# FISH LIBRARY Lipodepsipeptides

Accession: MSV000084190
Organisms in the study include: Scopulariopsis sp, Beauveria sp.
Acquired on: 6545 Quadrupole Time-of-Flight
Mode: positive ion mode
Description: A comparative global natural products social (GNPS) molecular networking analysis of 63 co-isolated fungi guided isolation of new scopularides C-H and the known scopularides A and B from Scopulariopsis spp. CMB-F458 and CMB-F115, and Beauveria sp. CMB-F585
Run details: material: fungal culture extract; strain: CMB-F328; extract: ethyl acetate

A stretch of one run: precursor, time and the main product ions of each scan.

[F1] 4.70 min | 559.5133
64.9761:0.05
87.0077:0.02
90.9774:0.05
127.8466:0.01
400.8367:0.01
457.2735:0.03
517.4894:0.01
559.5164:1.00

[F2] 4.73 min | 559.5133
149.1311:0.01
457.2689:0.01
477.3475:0.08
515.3205:0.05
557.0919:0.02
557.1656:0.01
559.5182:1.00

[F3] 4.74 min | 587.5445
73.0272:0.08
87.0210:0.03
121.0717:0.05
166.0715:0.09
176.1060:0.07
207.1159:0.10
225.1008:0.01
283.2533:0.07
300.0187:0.05
383.1006:0.03
392.3136:0.07
499.1696:0.08
543.4091:0.02
544.3607:0.02
579.9282:0.02
587.5499:1.00

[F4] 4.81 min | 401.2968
107.0824:0.63
123.1133:1.00
237.1000:0.59
243.1710:0.28
284.1895:0.03
359.1693:0.23
373.0424:0.10

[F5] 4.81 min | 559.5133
73.0257:0.07
133.1071:0.06
184.8854:0.02
413.2759:0.04
431.3436:0.01
457.2881:0.03
506.2961:0.02
515.3127:0.06
515.3553:0.05
541.0658:0.02
556.3250:0.03
559.5168:1.00

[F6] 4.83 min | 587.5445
59.0460:0.09
107.0466:0.08
111.0420:0.06
113.0588:0.07
143.1162:0.04
163.1036:0.04
169.1037:0.02
193.0458:0.03
235.0906:0.03
333.1765:0.03
349.2386:0.02
353.2010:0.01
373.2102:0.03
389.2266:0.04
451.3113:0.06
461.4983:0.04
475.2371:0.04
479.3691:0.01
543.1902:0.02
584.0405:0.01
587.5466:1.00

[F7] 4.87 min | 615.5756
88.0466:0.01
89.0571:0.03
112.0892:0.03
169.0797:0.01
204.1212:0.01
210.1125:0.02
242.2840:0.01
260.0978:0.01
266.1653:0.04
324.1577:0.01
335.2115:0.03
336.2214:0.03
376.2613:0.02
417.2425:0.02
487.3315:0.01
541.2927:0.01
561.2635:0.02
569.4604:0.03
570.2942:0.01
571.4842:0.04
573.1714:0.01
613.8854:0.01
615.5796:1.00

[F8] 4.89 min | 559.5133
185.1727:0.02
281.7118:0.03
282.8514:0.05
425.1761:0.05
439.3378:0.01
515.3242:0.05
516.3097:0.03
559.5104:1.00

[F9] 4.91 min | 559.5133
57.0683:0.03
110.1056:0.06
182.8938:0.02
191.1019:0.10
243.9926:0.03
416.9473:0.01
454.0280:0.03
457.2756:0.02
501.7166:0.02
503.4121:0.04
515.3226:0.05
556.7192:0.01
559.5164:1.00

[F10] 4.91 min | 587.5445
73.0286:0.02
107.9750:0.02
182.8892:0.06
199.1278:0.08
206.8903:0.03
285.1770:0.01
335.0733:0.02
345.2331:0.02
374.2944:0.03
404.1643:0.09
478.8488:0.04
489.2633:0.04
505.3255:0.06
519.2551:0.04
584.8332:0.02
585.9668:0.04
587.5461:1.00

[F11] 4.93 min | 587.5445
80.9473:0.08
89.0580:0.04
89.0678:0.02
95.0823:0.04
107.0840:0.09
131.0278:0.14
133.0831:0.04
153.0492:0.05
194.9970:0.02
310.3061:0.02
324.2744:0.06
385.1740:0.02
503.2562:0.10
504.3986:0.04
505.4802:0.03
519.2480:0.08
520.2628:0.14
521.2724:0.05
522.2983:0.05
587.5445:1.00

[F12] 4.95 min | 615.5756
184.9805:0.01
286.0424:0.01
290.1726:0.04
301.1354:0.08
372.3323:0.05
376.2621:0.05
403.1802:0.01
445.3373:0.01
502.3575:0.02
511.2546:0.02
515.3059:0.04
527.4478:0.02
534.4036:0.02
571.5159:0.02
597.9669:0.02
612.3289:0.01
615.5792:1.00
